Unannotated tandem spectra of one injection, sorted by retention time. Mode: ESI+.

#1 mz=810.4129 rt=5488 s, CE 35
| m/z | rel. int. |
|---|---|
| 329.2265 | 8 |
| 435.3489 | 6 |
| 496.9342 | 6 |
| 497.5348 | 28 |
| 515.4634 | 11 |
| 540.6114 | 6 |
| 661.8871 | 7 |
| 662.6535 | 9 |
| 680.0124 | 12 |
| 716.6151 | 12 |
| 734.6827 | 11 |
| 774.5727 | 6 |
| 791.7724 | 45 |
| 792.5096 | 100 |

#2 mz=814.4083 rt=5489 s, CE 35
| m/z | rel. int. |
|---|---|
| 647.5438 | 4 |
| 665.5220 | 13 |
| 683.2059 | 4 |
| 719.5212 | 13 |
| 720.4085 | 4 |
| 737.5131 | 6 |
| 795.4698 | 100 |
| 796.6088 | 20 |

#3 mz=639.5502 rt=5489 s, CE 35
| m/z | rel. int. |
|---|---|
| 371.2822 | 15 |
| 387.3303 | 22 |
| 389.4579 | 62 |
| 406.9050 | 34 |
| 427.3327 | 8 |
| 428.3060 | 44 |
| 429.2970 | 18 |
| 467.3910 | 9 |
| 528.6574 | 8 |
| 607.5245 | 14 |
| 611.5798 | 30 |
| 620.5432 | 16 |
| 621.5437 | 100 |
| 622.3686 | 11 |

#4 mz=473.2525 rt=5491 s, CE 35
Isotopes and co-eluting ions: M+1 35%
| m/z | rel. int. |
|---|---|
| 193.1604 | 100 |
| 227.1373 | 69 |
| 245.2191 | 92 |
| 273.2347 | 78 |
| 286.2762 | 71 |
| 296.2579 | 88 |
| 297.2131 | 62 |
| 311.2789 | 76 |
| 314.2618 | 78 |
| 315.3550 | 64 |
| 339.3115 | 72 |
| 340.2288 | 82 |
| 381.3741 | 64 |
| 455.4105 | 82 |

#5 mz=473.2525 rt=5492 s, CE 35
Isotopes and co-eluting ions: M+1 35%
| m/z | rel. int. |
|---|---|
| 193.1003 | 84 |
| 227.1206 | 59 |
| 229.1566 | 51 |
| 245.1568 | 73 |
| 273.2240 | 67 |
| 287.2412 | 52 |
| 296.2977 | 100 |
| 297.2553 | 57 |
| 311.3057 | 59 |
| 314.2546 | 99 |
| 315.3203 | 72 |
| 339.3308 | 63 |
| 340.3086 | 97 |
| 381.3280 | 61 |

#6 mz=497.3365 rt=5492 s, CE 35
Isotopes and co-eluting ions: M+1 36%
| m/z | rel. int. |
|---|---|
| 185.0411 | 30 |
| 478.8548 | 7 |
| 479.4853 | 100 |

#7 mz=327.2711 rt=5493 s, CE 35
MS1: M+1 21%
| m/z | rel. int. |
|---|---|
| 111.1030 | 5 |
| 129.0288 | 9 |
| 143.0064 | 6 |
| 155.0075 | 6 |
| 213.2027 | 7 |
| 227.1878 | 6 |
| 249.2110 | 9 |
| 250.2433 | 6 |
| 281.2350 | 5 |
| 282.2183 | 4 |
| 291.2642 | 4 |
| 292.1983 | 4 |
| 309.2195 | 83 |
| 310.3214 | 100 |

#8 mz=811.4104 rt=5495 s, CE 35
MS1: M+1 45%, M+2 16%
| m/z | rel. int. |
|---|---|
| 277.1918 | 5 |
| 329.2024 | 10 |
| 541.4354 | 4 |
| 645.4503 | 7 |
| 663.4340 | 16 |
| 681.2117 | 4 |
| 717.4781 | 14 |
| 735.5574 | 7 |
| 793.4620 | 100 |
| 794.5632 | 15 |

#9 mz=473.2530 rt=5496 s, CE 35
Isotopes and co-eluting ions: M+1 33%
| m/z | rel. int. |
|---|---|
| 193.0867 | 95 |
| 217.1268 | 59 |
| 227.2179 | 55 |
| 245.1725 | 74 |
| 247.2299 | 60 |
| 273.1775 | 70 |
| 287.2304 | 60 |
| 296.2124 | 100 |
| 297.2617 | 60 |
| 314.2248 | 81 |
| 315.3071 | 78 |
| 339.3340 | 64 |
| 340.2916 | 93 |
| 381.3064 | 64 |

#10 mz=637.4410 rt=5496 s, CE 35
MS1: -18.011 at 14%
| m/z | rel. int. |
|---|---|
| 427.2958 | 100 |
| 494.5155 | 4 |
| 618.6270 | 10 |
| 619.4944 | 10 |

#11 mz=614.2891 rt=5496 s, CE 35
| m/z | rel. int. |
|---|---|
| 306.7657 | 21 |
| 395.3623 | 24 |
| 423.4622 | 19 |
| 533.3844 | 27 |
| 551.4603 | 20 |
| 553.4845 | 36 |
| 566.6749 | 29 |
| 568.0192 | 53 |
| 577.5260 | 30 |
| 578.7122 | 29 |
| 583.5057 | 22 |
| 595.5263 | 100 |
| 596.6622 | 61 |
| 597.3813 | 21 |

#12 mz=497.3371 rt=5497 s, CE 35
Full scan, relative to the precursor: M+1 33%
| m/z | rel. int. |
|---|---|
| 185.0879 | 30 |
| 479.4284 | 100 |

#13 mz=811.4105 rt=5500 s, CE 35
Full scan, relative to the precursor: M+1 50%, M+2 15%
| m/z | rel. int. |
|---|---|
| 277.0375 | 5 |
| 329.2856 | 7 |
| 515.3937 | 5 |
| 541.4780 | 5 |
| 645.5226 | 8 |
| 662.8756 | 4 |
| 663.5687 | 12 |
| 681.3064 | 6 |
| 716.8937 | 4 |
| 717.6598 | 15 |
| 735.5060 | 8 |
| 775.7516 | 4 |
| 792.5738 | 21 |
| 793.4883 | 100 |

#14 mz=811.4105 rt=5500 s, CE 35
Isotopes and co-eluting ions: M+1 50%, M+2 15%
| m/z | rel. int. |
|---|---|
| 277.0833 | 6 |
| 329.2921 | 6 |
| 515.4920 | 6 |
| 517.3573 | 5 |
| 645.6000 | 7 |
| 663.4928 | 14 |
| 681.3004 | 5 |
| 717.4838 | 14 |
| 718.6950 | 4 |
| 735.5423 | 8 |
| 775.4600 | 5 |
| 793.4467 | 100 |
| 794.4683 | 35 |

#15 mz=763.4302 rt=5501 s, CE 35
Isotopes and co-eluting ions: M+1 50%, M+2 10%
| m/z | rel. int. |
|---|---|
| 393.4482 | 7 |
| 411.2925 | 100 |
| 745.6238 | 9 |

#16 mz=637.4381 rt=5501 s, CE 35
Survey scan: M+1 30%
| m/z | rel. int. |
|---|---|
| 426.2547 | 8 |
| 427.3531 | 100 |
| 494.4653 | 7 |
| 618.5031 | 10 |
| 619.6072 | 8 |

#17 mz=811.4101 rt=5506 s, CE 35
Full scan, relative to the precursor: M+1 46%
| m/z | rel. int. |
|---|---|
| 329.2423 | 10 |
| 517.2715 | 6 |
| 541.5662 | 6 |
| 645.5795 | 10 |
| 647.4830 | 5 |
| 662.7872 | 5 |
| 663.5407 | 16 |
| 671.5538 | 5 |
| 681.3954 | 5 |
| 717.5904 | 13 |
| 735.5541 | 10 |
| 775.6133 | 5 |
| 792.6946 | 28 |
| 793.5073 | 100 |

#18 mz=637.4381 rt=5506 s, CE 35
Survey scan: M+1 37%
| m/z | rel. int. |
|---|---|
| 427.2920 | 100 |
| 494.3463 | 6 |
| 618.4635 | 7 |
| 619.4881 | 6 |

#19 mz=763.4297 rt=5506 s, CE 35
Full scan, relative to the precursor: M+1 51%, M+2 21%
| m/z | rel. int. |
|---|---|
| 411.2617 | 100 |
| 745.6557 | 9 |

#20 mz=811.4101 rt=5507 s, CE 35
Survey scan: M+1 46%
| m/z | rel. int. |
|---|---|
| 329.2494 | 8 |
| 541.5220 | 5 |
| 613.4095 | 4 |
| 645.3420 | 5 |
| 646.4601 | 5 |
| 663.4186 | 11 |
| 664.4655 | 4 |
| 717.5811 | 17 |
| 718.6185 | 8 |
| 735.5054 | 7 |
| 749.5961 | 5 |
| 775.4557 | 4 |
| 793.4578 | 100 |
| 794.5412 | 38 |

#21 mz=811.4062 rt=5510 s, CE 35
| m/z | rel. int. |
|---|---|
| 277.2024 | 6 |
| 329.3105 | 7 |
| 459.3069 | 7 |
| 483.4848 | 6 |
| 517.3264 | 8 |
| 541.6581 | 7 |
| 613.6069 | 6 |
| 645.6400 | 8 |
| 663.4413 | 22 |
| 681.3699 | 8 |
| 717.7675 | 16 |
| 735.3700 | 10 |
| 792.8161 | 35 |
| 793.5106 | 100 |

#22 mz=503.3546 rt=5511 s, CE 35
| m/z | rel. int. |
|---|---|
| 273.2195 | 16 |
| 281.0741 | 22 |
| 331.2269 | 54 |
| 335.2376 | 17 |
| 369.3120 | 19 |
| 387.4400 | 13 |
| 389.4170 | 60 |
| 429.4939 | 14 |
| 443.3441 | 23 |
| 445.4272 | 36 |
| 447.4148 | 30 |
| 457.1312 | 13 |
| 471.5190 | 15 |
| 485.4166 | 100 |

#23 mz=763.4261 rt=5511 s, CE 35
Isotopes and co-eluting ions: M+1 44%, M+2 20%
| m/z | rel. int. |
|---|---|
| 393.3956 | 9 |
| 410.4951 | 8 |
| 411.3666 | 100 |
| 744.5510 | 5 |
| 745.6661 | 14 |

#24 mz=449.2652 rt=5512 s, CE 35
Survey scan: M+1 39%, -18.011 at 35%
| m/z | rel. int. |
|---|---|
| 169.0442 | 9 |
| 227.1339 | 5 |
| 277.0375 | 6 |
| 337.4124 | 20 |
| 361.4094 | 10 |
| 389.3216 | 5 |
| 391.2747 | 15 |
| 413.2430 | 5 |
| 417.3770 | 5 |
| 421.1443 | 5 |
| 429.7847 | 7 |
| 431.3287 | 100 |

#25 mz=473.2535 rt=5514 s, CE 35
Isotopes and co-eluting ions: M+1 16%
| m/z | rel. int. |
|---|---|
| 193.1703 | 36 |
| 245.2109 | 26 |
| 273.0447 | 39 |
| 311.2249 | 28 |
| 314.2112 | 38 |
| 315.3113 | 35 |
| 339.3214 | 29 |
| 340.3394 | 27 |
| 367.3558 | 26 |
| 381.4673 | 28 |
| 409.2299 | 25 |
| 427.2243 | 31 |
| 454.3275 | 48 |
| 455.4245 | 100 |

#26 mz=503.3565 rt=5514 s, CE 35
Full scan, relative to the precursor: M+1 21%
| m/z | rel. int. |
|---|---|
| 273.1806 | 8 |
| 281.0587 | 6 |
| 331.2240 | 27 |
| 335.3030 | 10 |
| 339.2711 | 8 |
| 369.3331 | 8 |
| 389.4417 | 25 |
| 443.3748 | 12 |
| 444.9319 | 7 |
| 447.4586 | 9 |
| 457.2148 | 7 |
| 459.2987 | 9 |
| 484.5031 | 100 |
| 485.4538 | 80 |

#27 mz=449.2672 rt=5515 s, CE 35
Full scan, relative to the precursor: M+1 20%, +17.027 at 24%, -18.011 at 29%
| m/z | rel. int. |
|---|---|
| 291.1768 | 5 |
| 337.3218 | 32 |
| 361.3491 | 12 |
| 377.1477 | 5 |
| 384.9789 | 7 |
| 389.3921 | 14 |
| 391.2955 | 12 |
| 403.3217 | 5 |
| 407.3844 | 6 |
| 412.2431 | 4 |
| 413.1603 | 5 |
| 430.4643 | 24 |
| 431.3312 | 100 |
| 440.4236 | 6 |

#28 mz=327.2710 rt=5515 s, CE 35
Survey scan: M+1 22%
| m/z | rel. int. |
|---|---|
| 129.0501 | 8 |
| 143.0655 | 7 |
| 155.1482 | 4 |
| 213.1397 | 8 |
| 214.1491 | 4 |
| 226.9787 | 7 |
| 249.2108 | 10 |
| 250.2964 | 6 |
| 281.1632 | 5 |
| 282.2841 | 4 |
| 291.2400 | 4 |
| 292.2977 | 5 |
| 309.2316 | 88 |
| 310.2855 | 100 |

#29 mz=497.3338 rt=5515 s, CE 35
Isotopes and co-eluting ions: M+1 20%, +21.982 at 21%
| m/z | rel. int. |
|---|---|
| 185.1278 | 24 |
| 437.3325 | 4 |
| 439.3340 | 5 |
| 451.3792 | 4 |
| 479.4245 | 100 |

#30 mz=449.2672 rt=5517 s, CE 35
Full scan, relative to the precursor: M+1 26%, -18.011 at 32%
| m/z | rel. int. |
|---|---|
| 168.9621 | 5 |
| 321.0320 | 6 |
| 335.2136 | 5 |
| 337.4174 | 30 |
| 349.3823 | 6 |
| 385.3866 | 5 |
| 389.3756 | 10 |
| 391.3378 | 17 |
| 403.4298 | 8 |
| 413.3685 | 11 |
| 416.9417 | 5 |
| 421.2068 | 5 |
| 430.4588 | 25 |
| 431.2833 | 100 |

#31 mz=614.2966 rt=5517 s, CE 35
| m/z | rel. int. |
|---|---|
| 283.2372 | 21 |
| 367.3387 | 13 |
| 383.2066 | 13 |
| 499.4445 | 12 |
| 524.9742 | 12 |
| 553.5638 | 14 |
| 555.6620 | 16 |
| 567.6965 | 46 |
| 568.3528 | 100 |
| 569.6111 | 24 |
| 595.5031 | 58 |
| 596.4501 | 40 |
| 597.3419 | 24 |
| 604.6561 | 16 |

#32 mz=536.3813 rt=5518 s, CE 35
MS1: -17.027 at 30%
| m/z | rel. int. |
|---|---|
| 276.2386 | 7 |
| 290.9205 | 8 |
| 350.9189 | 8 |
| 357.2855 | 23 |
| 432.7485 | 10 |
| 462.5182 | 10 |
| 475.4414 | 8 |
| 477.6808 | 11 |
| 494.4512 | 12 |
| 501.1253 | 8 |
| 505.3008 | 17 |
| 517.4969 | 82 |
| 518.4050 | 100 |
| 519.2892 | 28 |

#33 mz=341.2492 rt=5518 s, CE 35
| m/z | rel. int. |
|---|---|
| 173.0458 | 4 |
| 191.0775 | 12 |
| 203.1107 | 4 |
| 229.0884 | 5 |
| 247.1986 | 7 |
| 305.3224 | 6 |
| 313.3786 | 4 |
| 323.2350 | 100 |

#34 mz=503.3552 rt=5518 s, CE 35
| m/z | rel. int. |
|---|---|
| 281.0709 | 6 |
| 330.3187 | 5 |
| 331.3963 | 20 |
| 333.3698 | 4 |
| 335.3780 | 15 |
| 373.2332 | 5 |
| 389.3727 | 15 |
| 415.3065 | 7 |
| 445.5232 | 13 |
| 447.3725 | 5 |
| 448.7431 | 5 |
| 471.5016 | 8 |
| 484.4522 | 100 |
| 485.4285 | 81 |

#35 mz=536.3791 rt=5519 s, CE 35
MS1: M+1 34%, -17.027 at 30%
| m/z | rel. int. |
|---|---|
| 291.3321 | 9 |
| 357.2289 | 23 |
| 475.6886 | 14 |
| 476.4238 | 11 |
| 477.2714 | 12 |
| 490.3959 | 13 |
| 495.5483 | 12 |
| 500.4686 | 12 |
| 501.3979 | 21 |
| 505.3030 | 13 |
| 517.5428 | 77 |
| 518.4538 | 100 |
| 519.4042 | 11 |
| 527.2037 | 13 |

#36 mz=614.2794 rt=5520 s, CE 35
| m/z | rel. int. |
|---|---|
| 323.0110 | 11 |
| 481.2596 | 12 |
| 483.4667 | 16 |
| 493.4667 | 12 |
| 547.4379 | 11 |
| 551.4677 | 13 |
| 553.4760 | 22 |
| 567.6885 | 33 |
| 568.4343 | 100 |
| 578.4062 | 12 |
| 579.3177 | 11 |
| 595.5432 | 99 |
| 596.4937 | 54 |
| 597.2900 | 23 |

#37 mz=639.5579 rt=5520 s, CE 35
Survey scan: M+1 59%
| m/z | rel. int. |
|---|---|
| 369.2667 | 10 |
| 371.3227 | 15 |
| 387.2224 | 15 |
| 406.8763 | 59 |
| 426.9597 | 10 |
| 428.2561 | 31 |
| 508.8287 | 12 |
| 551.4322 | 14 |
| 592.9589 | 11 |
| 593.8533 | 11 |
| 611.6072 | 36 |
| 620.5146 | 28 |
| 621.4706 | 100 |
| 622.4360 | 16 |

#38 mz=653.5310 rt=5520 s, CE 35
| m/z | rel. int. |
|---|---|
| 271.0870 | 4 |
| 323.3490 | 6 |
| 411.3726 | 9 |
| 521.3210 | 7 |
| 607.3959 | 7 |
| 620.5192 | 5 |
| 621.5552 | 6 |
| 634.7609 | 15 |
| 635.6419 | 100 |

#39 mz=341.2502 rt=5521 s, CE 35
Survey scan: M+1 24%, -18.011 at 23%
| m/z | rel. int. |
|---|---|
| 169.0305 | 4 |
| 173.0834 | 4 |
| 191.1042 | 12 |
| 229.1581 | 5 |
| 247.1298 | 8 |
| 305.3481 | 5 |
| 313.3206 | 5 |
| 323.2199 | 100 |

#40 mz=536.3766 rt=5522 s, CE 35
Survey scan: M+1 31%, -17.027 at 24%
| m/z | rel. int. |
|---|---|
| 357.2473 | 23 |
| 421.0401 | 11 |
| 434.6675 | 8 |
| 462.4476 | 9 |
| 476.3901 | 15 |
| 477.4273 | 27 |
| 490.2163 | 18 |
| 491.2957 | 15 |
| 492.4777 | 20 |
| 501.2845 | 39 |
| 505.1028 | 14 |
| 517.4997 | 100 |
| 518.4177 | 95 |
| 519.4705 | 27 |

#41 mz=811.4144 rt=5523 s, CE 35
| m/z | rel. int. |
|---|---|
| 465.4938 | 7 |
| 497.7501 | 8 |
| 501.5589 | 7 |
| 559.4046 | 10 |
| 645.5698 | 6 |
| 663.4380 | 22 |
| 680.2984 | 7 |
| 681.3776 | 8 |
| 717.4391 | 17 |
| 735.4855 | 13 |
| 749.5140 | 8 |
| 775.5140 | 8 |
| 792.6409 | 33 |
| 793.5447 | 100 |

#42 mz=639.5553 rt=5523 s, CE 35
| m/z | rel. int. |
|---|---|
| 371.3246 | 23 |
| 385.3343 | 10 |
| 387.3553 | 29 |
| 389.3494 | 61 |
| 406.8210 | 40 |
| 428.4351 | 23 |
| 429.3956 | 16 |
| 509.5467 | 16 |
| 565.4954 | 12 |
| 602.6405 | 14 |
| 607.5828 | 12 |
| 611.6748 | 25 |
| 620.7558 | 44 |
| 621.5712 | 100 |

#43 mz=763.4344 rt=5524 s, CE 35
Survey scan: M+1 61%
| m/z | rel. int. |
|---|---|
| 393.4508 | 7 |
| 410.3991 | 9 |
| 411.3928 | 100 |
| 511.2570 | 4 |
| 719.7332 | 8 |
| 727.7185 | 5 |
| 744.8160 | 7 |
| 745.6517 | 25 |

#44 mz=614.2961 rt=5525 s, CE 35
| m/z | rel. int. |
|---|---|
| 351.3004 | 15 |
| 457.4260 | 11 |
| 515.6902 | 12 |
| 520.2845 | 10 |
| 550.8431 | 12 |
| 553.5697 | 15 |
| 555.3068 | 14 |
| 567.7162 | 57 |
| 568.4455 | 100 |
| 577.5102 | 12 |
| 578.3334 | 15 |
| 595.6080 | 49 |
| 596.5674 | 32 |
| 597.5375 | 15 |

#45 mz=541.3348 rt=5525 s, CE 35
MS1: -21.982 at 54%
| m/z | rel. int. |
|---|---|
| 184.9447 | 7 |
| 203.1140 | 9 |
| 259.1811 | 19 |
| 337.1584 | 7 |
| 369.2360 | 10 |
| 441.3014 | 5 |
| 467.4594 | 8 |
| 481.5769 | 9 |
| 505.3292 | 6 |
| 509.1061 | 9 |
| 513.3823 | 8 |
| 522.6642 | 25 |
| 523.4026 | 100 |
| 524.4848 | 12 |

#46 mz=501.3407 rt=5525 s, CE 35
| m/z | rel. int. |
|---|---|
| 237.1775 | 9 |
| 265.3067 | 4 |
| 339.3119 | 19 |
| 447.3673 | 6 |
| 465.4685 | 7 |
| 482.6866 | 12 |
| 483.5217 | 100 |

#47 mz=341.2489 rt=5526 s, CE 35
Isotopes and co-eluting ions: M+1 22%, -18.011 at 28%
| m/z | rel. int. |
|---|---|
| 173.0667 | 5 |
| 191.0977 | 6 |
| 229.0152 | 4 |
| 247.1812 | 8 |
| 305.2377 | 4 |
| 313.3419 | 4 |
| 323.2584 | 100 |

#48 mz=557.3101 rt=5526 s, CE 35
| m/z | rel. int. |
|---|---|
| 207.1130 | 10 |
| 239.0120 | 10 |
| 293.3040 | 9 |
| 367.1600 | 14 |
| 389.3402 | 9 |
| 435.2272 | 11 |
| 487.3387 | 17 |
| 497.4760 | 11 |
| 499.5923 | 17 |
| 513.4424 | 15 |
| 521.4783 | 20 |
| 525.3145 | 9 |
| 538.5172 | 29 |
| 539.5150 | 100 |

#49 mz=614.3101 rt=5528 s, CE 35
| m/z | rel. int. |
|---|---|
| 389.0453 | 7 |
| 415.3575 | 7 |
| 435.2116 | 7 |
| 469.4055 | 7 |
| 521.4683 | 7 |
| 525.5485 | 9 |
| 551.0350 | 9 |
| 568.1930 | 100 |
| 569.2577 | 14 |
| 577.3028 | 11 |
| 585.3696 | 8 |
| 595.6089 | 45 |
| 596.6326 | 27 |
| 597.3966 | 8 |

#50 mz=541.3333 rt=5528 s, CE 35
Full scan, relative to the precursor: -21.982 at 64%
| m/z | rel. int. |
|---|---|
| 184.9672 | 6 |
| 203.0868 | 15 |
| 235.1140 | 4 |
| 259.2596 | 16 |
| 311.1820 | 5 |
| 379.4080 | 6 |
| 467.5051 | 5 |
| 481.0701 | 7 |
| 483.5117 | 6 |
| 495.3931 | 15 |
| 496.7797 | 5 |
| 522.5893 | 15 |
| 523.4037 | 100 |
| 524.5898 | 5 |

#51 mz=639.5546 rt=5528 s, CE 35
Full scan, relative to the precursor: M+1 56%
| m/z | rel. int. |
|---|---|
| 369.4543 | 12 |
| 387.3241 | 27 |
| 389.3489 | 60 |
| 406.9601 | 55 |
| 427.3812 | 11 |
| 509.3906 | 11 |
| 579.5189 | 18 |
| 593.5445 | 25 |
| 603.6226 | 25 |
| 607.1796 | 12 |
| 611.5743 | 22 |
| 621.0286 | 100 |
| 621.7283 | 75 |
| 622.6805 | 17 |

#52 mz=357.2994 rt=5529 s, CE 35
| m/z | rel. int. |
|---|---|
| 135.0882 | 6 |
| 247.2499 | 25 |
| 265.2462 | 52 |
| 269.1750 | 4 |
| 283.2104 | 33 |
| 325.3845 | 8 |
| 339.3607 | 100 |
| 340.3728 | 4 |

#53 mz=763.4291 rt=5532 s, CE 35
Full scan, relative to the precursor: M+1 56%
| m/z | rel. int. |
|---|---|
| 393.3907 | 5 |
| 411.2960 | 100 |
| 745.6078 | 18 |

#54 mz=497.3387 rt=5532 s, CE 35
| m/z | rel. int. |
|---|---|
| 185.0067 | 27 |
| 351.2358 | 4 |
| 479.4293 | 100 |

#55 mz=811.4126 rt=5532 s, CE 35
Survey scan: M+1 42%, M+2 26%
| m/z | rel. int. |
|---|---|
| 329.3393 | 7 |
| 443.3553 | 10 |
| 483.4171 | 8 |
| 498.7096 | 8 |
| 501.5765 | 9 |
| 533.5109 | 10 |
| 569.7090 | 8 |
| 613.6855 | 8 |
| 662.7127 | 8 |
| 663.6641 | 19 |
| 717.5159 | 17 |
| 735.5526 | 10 |
| 792.4440 | 35 |
| 793.4733 | 100 |

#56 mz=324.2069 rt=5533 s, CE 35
| m/z | rel. int. |
|---|---|
| 268.1671 | 100 |

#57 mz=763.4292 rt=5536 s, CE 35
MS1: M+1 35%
| m/z | rel. int. |
|---|---|
| 393.4029 | 5 |
| 410.3886 | 8 |
| 411.3251 | 100 |
| 617.5479 | 5 |
| 719.7897 | 4 |
| 727.3477 | 6 |
| 744.8459 | 8 |
| 745.6780 | 17 |

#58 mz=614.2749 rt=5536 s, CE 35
| m/z | rel. int. |
|---|---|
| 307.1590 | 11 |
| 409.0625 | 11 |
| 423.4987 | 11 |
| 468.1882 | 14 |
| 483.4525 | 12 |
| 499.4282 | 14 |
| 503.3188 | 12 |
| 509.6066 | 23 |
| 554.2111 | 18 |
| 567.6194 | 39 |
| 568.3330 | 77 |
| 579.3796 | 12 |
| 595.4706 | 100 |
| 596.5152 | 45 |

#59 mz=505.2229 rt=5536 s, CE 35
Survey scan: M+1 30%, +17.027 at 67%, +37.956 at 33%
| m/z | rel. int. |
|---|---|
| 185.1310 | 6 |
| 245.1349 | 10 |
| 263.0432 | 12 |
| 337.3416 | 8 |
| 369.2628 | 9 |
| 383.1395 | 19 |
| 399.1161 | 15 |
| 417.2958 | 6 |
| 445.4615 | 6 |
| 447.4246 | 11 |
| 459.2221 | 7 |
| 486.4082 | 14 |
| 487.3034 | 100 |
| 488.3183 | 17 |

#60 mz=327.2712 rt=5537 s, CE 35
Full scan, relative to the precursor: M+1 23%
| m/z | rel. int. |
|---|---|
| 111.0588 | 5 |
| 128.9933 | 10 |
| 143.0500 | 5 |
| 155.0756 | 6 |
| 213.0875 | 9 |
| 214.1460 | 5 |
| 227.0572 | 9 |
| 249.2308 | 9 |
| 281.2966 | 5 |
| 282.2743 | 6 |
| 291.3138 | 7 |
| 292.3443 | 5 |
| 309.2844 | 100 |
| 310.3244 | 82 |

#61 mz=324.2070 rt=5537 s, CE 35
| m/z | rel. int. |
|---|---|
| 268.1741 | 100 |

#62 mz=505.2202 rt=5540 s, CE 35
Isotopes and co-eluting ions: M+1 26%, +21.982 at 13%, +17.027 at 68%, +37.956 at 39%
| m/z | rel. int. |
|---|---|
| 223.1433 | 15 |
| 245.0005 | 20 |
| 263.1916 | 16 |
| 337.2855 | 12 |
| 369.2668 | 10 |
| 381.2080 | 12 |
| 383.3381 | 36 |
| 399.2490 | 19 |
| 417.4678 | 10 |
| 445.4225 | 17 |
| 447.4423 | 15 |
| 486.7531 | 50 |
| 487.3549 | 100 |
| 488.4120 | 19 |

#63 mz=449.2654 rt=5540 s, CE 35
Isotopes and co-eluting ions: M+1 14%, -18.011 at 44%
| m/z | rel. int. |
|---|---|
| 335.1587 | 6 |
| 337.3355 | 19 |
| 361.4250 | 5 |
| 387.4650 | 4 |
| 391.4245 | 12 |
| 403.1289 | 8 |
| 413.3320 | 8 |
| 417.2656 | 5 |
| 430.5188 | 31 |
| 431.4133 | 100 |

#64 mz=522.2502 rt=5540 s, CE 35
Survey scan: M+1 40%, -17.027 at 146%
| m/z | rel. int. |
|---|---|
| 185.0690 | 10 |
| 301.0742 | 5 |
| 461.3660 | 7 |
| 462.2949 | 6 |
| 463.3575 | 8 |
| 503.3897 | 35 |
| 504.4327 | 36 |
| 505.1492 | 100 |

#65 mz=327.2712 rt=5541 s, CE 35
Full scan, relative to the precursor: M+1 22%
| m/z | rel. int. |
|---|---|
| 111.0680 | 6 |
| 128.9816 | 7 |
| 143.0439 | 7 |
| 155.0121 | 5 |
| 213.0774 | 11 |
| 214.1921 | 6 |
| 227.0743 | 5 |
| 249.2164 | 13 |
| 250.2325 | 5 |
| 281.2502 | 6 |
| 282.3247 | 5 |
| 291.2390 | 7 |
| 309.2519 | 100 |
| 310.2576 | 95 |

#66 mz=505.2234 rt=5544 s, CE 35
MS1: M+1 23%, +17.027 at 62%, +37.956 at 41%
| m/z | rel. int. |
|---|---|
| 215.0927 | 8 |
| 223.2213 | 9 |
| 263.1486 | 18 |
| 337.2774 | 8 |
| 369.2826 | 8 |
| 381.1720 | 8 |
| 383.2320 | 26 |
| 399.1319 | 19 |
| 445.3534 | 10 |
| 447.4143 | 11 |
| 473.4266 | 7 |
| 486.5810 | 19 |
| 487.3438 | 100 |
| 488.5031 | 13 |

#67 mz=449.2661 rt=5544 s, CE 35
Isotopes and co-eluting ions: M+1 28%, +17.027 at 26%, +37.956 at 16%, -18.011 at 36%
| m/z | rel. int. |
|---|---|
| 169.0535 | 6 |
| 235.1348 | 5 |
| 245.2584 | 6 |
| 277.3222 | 5 |
| 361.2852 | 7 |
| 381.2191 | 7 |
| 389.3337 | 7 |
| 391.4141 | 16 |
| 403.2738 | 7 |
| 405.3969 | 7 |
| 406.3186 | 6 |
| 413.2374 | 7 |
| 428.7152 | 4 |
| 431.3405 | 100 |

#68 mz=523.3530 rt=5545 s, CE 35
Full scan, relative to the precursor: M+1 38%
| m/z | rel. int. |
|---|---|
| 185.1234 | 37 |
| 337.4093 | 7 |
| 504.7357 | 14 |
| 505.4799 | 100 |
| 506.2798 | 13 |

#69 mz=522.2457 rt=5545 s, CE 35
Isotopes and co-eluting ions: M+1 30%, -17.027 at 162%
| m/z | rel. int. |
|---|---|
| 183.9915 | 8 |
| 185.1269 | 10 |
| 293.3017 | 9 |
| 301.1081 | 10 |
| 363.2877 | 5 |
| 461.4715 | 5 |
| 463.3445 | 5 |
| 464.3842 | 5 |
| 477.2552 | 8 |
| 485.5145 | 6 |
| 503.4400 | 50 |
| 504.4783 | 55 |
| 505.3447 | 100 |
| 512.4539 | 8 |

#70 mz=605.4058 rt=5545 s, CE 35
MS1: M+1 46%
| m/z | rel. int. |
|---|---|
| 410.6540 | 23 |
| 411.4486 | 100 |
| 586.6075 | 9 |
| 587.6264 | 11 |

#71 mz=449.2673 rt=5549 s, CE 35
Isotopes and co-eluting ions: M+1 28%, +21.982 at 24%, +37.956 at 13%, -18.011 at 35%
| m/z | rel. int. |
|---|---|
| 177.0924 | 6 |
| 319.2505 | 5 |
| 349.2914 | 7 |
| 361.3687 | 8 |
| 375.2636 | 5 |
| 381.1621 | 8 |
| 389.2855 | 9 |
| 391.3985 | 11 |
| 397.2420 | 5 |
| 403.3550 | 7 |
| 413.1753 | 8 |
| 421.1608 | 5 |
| 430.4709 | 22 |
| 431.2762 | 100 |

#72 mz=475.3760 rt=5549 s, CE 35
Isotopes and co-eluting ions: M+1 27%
| m/z | rel. int. |
|---|---|
| 237.2100 | 10 |
| 457.4012 | 100 |

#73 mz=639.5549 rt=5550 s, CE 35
| m/z | rel. int. |
|---|---|
| 371.2288 | 12 |
| 377.2737 | 10 |
| 387.2647 | 22 |
| 389.3604 | 98 |
| 397.2346 | 8 |
| 406.9026 | 43 |
| 497.5296 | 8 |
| 505.2542 | 12 |
| 565.5148 | 14 |
| 603.4742 | 21 |
| 611.5732 | 25 |
| 620.7039 | 14 |
| 621.5795 | 100 |
| 630.2761 | 9 |

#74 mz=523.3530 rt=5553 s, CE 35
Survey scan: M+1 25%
| m/z | rel. int. |
|---|---|
| 185.0405 | 34 |
| 207.1691 | 5 |
| 505.4254 | 100 |

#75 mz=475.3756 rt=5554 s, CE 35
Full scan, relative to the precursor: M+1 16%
| m/z | rel. int. |
|---|---|
| 237.2146 | 12 |
| 456.6669 | 12 |
| 457.4978 | 100 |

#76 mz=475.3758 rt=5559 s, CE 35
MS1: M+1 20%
| m/z | rel. int. |
|---|---|
| 237.2602 | 11 |
| 456.6991 | 13 |
| 457.4836 | 100 |

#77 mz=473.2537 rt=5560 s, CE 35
| m/z | rel. int. |
|---|---|
| 193.1565 | 82 |
| 269.3264 | 40 |
| 273.3094 | 47 |
| 286.2830 | 55 |
| 287.3213 | 39 |
| 296.2623 | 41 |
| 311.3677 | 37 |
| 314.2319 | 55 |
| 315.3773 | 63 |
| 340.3298 | 65 |
| 349.4321 | 40 |
| 353.3558 | 43 |
| 454.3474 | 48 |
| 455.3477 | 100 |

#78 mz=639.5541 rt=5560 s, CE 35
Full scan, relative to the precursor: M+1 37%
| m/z | rel. int. |
|---|---|
| 309.1653 | 11 |
| 369.3916 | 13 |
| 387.3036 | 23 |
| 389.2499 | 64 |
| 393.2585 | 9 |
| 397.3560 | 11 |
| 406.9990 | 39 |
| 441.3758 | 10 |
| 593.4636 | 11 |
| 594.9047 | 12 |
| 607.6964 | 10 |
| 611.5380 | 25 |
| 620.9198 | 33 |
| 621.6379 | 100 |

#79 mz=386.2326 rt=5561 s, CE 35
| m/z | rel. int. |
|---|---|
| 216.1491 | 10 |
| 218.1098 | 6 |
| 258.2200 | 9 |
| 284.2498 | 100 |
| 302.3774 | 5 |
| 326.2717 | 57 |
| 344.2781 | 42 |

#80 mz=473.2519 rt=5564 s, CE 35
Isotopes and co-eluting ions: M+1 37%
| m/z | rel. int. |
|---|---|
| 193.1892 | 88 |
| 217.1812 | 54 |
| 227.1881 | 49 |
| 245.1078 | 53 |
| 273.2185 | 77 |
| 296.2689 | 83 |
| 311.3076 | 52 |
| 314.3347 | 58 |
| 315.3679 | 62 |
| 325.3782 | 47 |
| 339.2896 | 100 |
| 340.2554 | 69 |
| 363.3732 | 52 |
| 455.3210 | 96 |

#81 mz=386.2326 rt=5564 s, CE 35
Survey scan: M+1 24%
| m/z | rel. int. |
|---|---|
| 216.2080 | 9 |
| 218.2432 | 6 |
| 258.2430 | 8 |
| 284.3247 | 100 |
| 302.2564 | 8 |
| 326.2977 | 65 |
| 344.3038 | 46 |

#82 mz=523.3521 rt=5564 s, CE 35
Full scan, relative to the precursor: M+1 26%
| m/z | rel. int. |
|---|---|
| 185.0999 | 37 |
| 505.4587 | 100 |
| 506.4730 | 42 |

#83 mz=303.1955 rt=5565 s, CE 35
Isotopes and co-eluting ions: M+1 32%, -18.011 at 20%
| m/z | rel. int. |
|---|---|
| 111.0654 | 18 |
| 152.9894 | 34 |
| 159.1309 | 8 |
| 179.1137 | 12 |
| 191.0823 | 18 |
| 205.1280 | 14 |
| 215.1122 | 7 |
| 219.2342 | 8 |
| 233.2422 | 8 |
| 243.2133 | 26 |
| 257.3095 | 10 |
| 261.2178 | 100 |
| 284.3294 | 13 |
| 285.2392 | 40 |

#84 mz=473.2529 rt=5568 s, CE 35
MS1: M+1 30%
| m/z | rel. int. |
|---|---|
| 193.1113 | 76 |
| 219.1129 | 53 |
| 273.1712 | 70 |
| 286.1893 | 74 |
| 296.2796 | 99 |
| 297.2529 | 64 |
| 311.3235 | 77 |
| 314.2911 | 100 |
| 315.2878 | 84 |
| 340.2045 | 95 |
| 349.3000 | 53 |
| 353.2855 | 62 |
| 381.4151 | 56 |
| 455.3986 | 52 |

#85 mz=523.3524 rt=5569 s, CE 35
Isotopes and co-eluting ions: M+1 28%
| m/z | rel. int. |
|---|---|
| 185.0505 | 39 |
| 505.4815 | 100 |
| 506.4764 | 43 |

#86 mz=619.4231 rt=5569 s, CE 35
| m/z | rel. int. |
|---|---|
| 290.2861 | 10 |
| 411.3500 | 92 |
| 412.4194 | 100 |
| 413.3555 | 14 |
| 423.3298 | 12 |
| 424.4762 | 37 |
| 427.3474 | 75 |
| 475.4608 | 10 |
| 561.3697 | 13 |
| 575.4126 | 13 |
| 578.7170 | 10 |
| 589.6592 | 12 |
| 602.5490 | 38 |
| 603.4006 | 66 |

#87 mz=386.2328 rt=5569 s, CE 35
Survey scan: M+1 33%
| m/z | rel. int. |
|---|---|
| 218.1445 | 6 |
| 258.2802 | 7 |
| 284.2209 | 100 |
| 302.3077 | 7 |
| 326.3010 | 62 |
| 344.3825 | 43 |

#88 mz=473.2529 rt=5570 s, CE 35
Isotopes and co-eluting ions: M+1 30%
| m/z | rel. int. |
|---|---|
| 193.1146 | 48 |
| 227.1409 | 28 |
| 245.1474 | 36 |
| 269.2718 | 30 |
| 273.1705 | 37 |
| 286.2507 | 30 |
| 287.2670 | 32 |
| 296.2922 | 41 |
| 297.2537 | 38 |
| 311.2265 | 29 |
| 314.2902 | 37 |
| 315.2912 | 48 |
| 340.2408 | 45 |
| 456.4951 | 100 |

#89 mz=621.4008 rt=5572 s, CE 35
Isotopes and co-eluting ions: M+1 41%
| m/z | rel. int. |
|---|---|
| 289.2427 | 10 |
| 290.3149 | 14 |
| 411.3015 | 82 |
| 412.3544 | 100 |
| 413.4537 | 15 |
| 423.4017 | 13 |
| 424.4184 | 42 |
| 427.3367 | 74 |
| 578.5576 | 21 |
| 585.5096 | 10 |
| 588.6535 | 12 |
| 592.6204 | 10 |
| 602.7211 | 42 |
| 603.6585 | 46 |

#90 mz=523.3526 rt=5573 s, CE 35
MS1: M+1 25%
| m/z | rel. int. |
|---|---|
| 185.0415 | 36 |
| 505.4488 | 100 |
| 506.4787 | 33 |

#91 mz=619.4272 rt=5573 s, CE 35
| m/z | rel. int. |
|---|---|
| 393.3397 | 6 |
| 411.3031 | 100 |
| 423.3589 | 42 |
| 467.3759 | 10 |
| 503.5213 | 4 |
| 559.5369 | 5 |
| 573.4615 | 5 |
| 577.6669 | 19 |
| 587.5294 | 9 |
| 591.5684 | 6 |
| 600.8137 | 4 |
| 601.6440 | 22 |

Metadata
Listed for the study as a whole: Petroselinum crispum, blank sample
Mass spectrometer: LTQ-FT (Thermo Fisher Scientific)
Sample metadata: organism: Petroselinum crispum; treatment: cultivation shelf grown, 15N labeled; cultivar: Paramount; tissue: root
Study: LC-MS analysis of parsley
Accession: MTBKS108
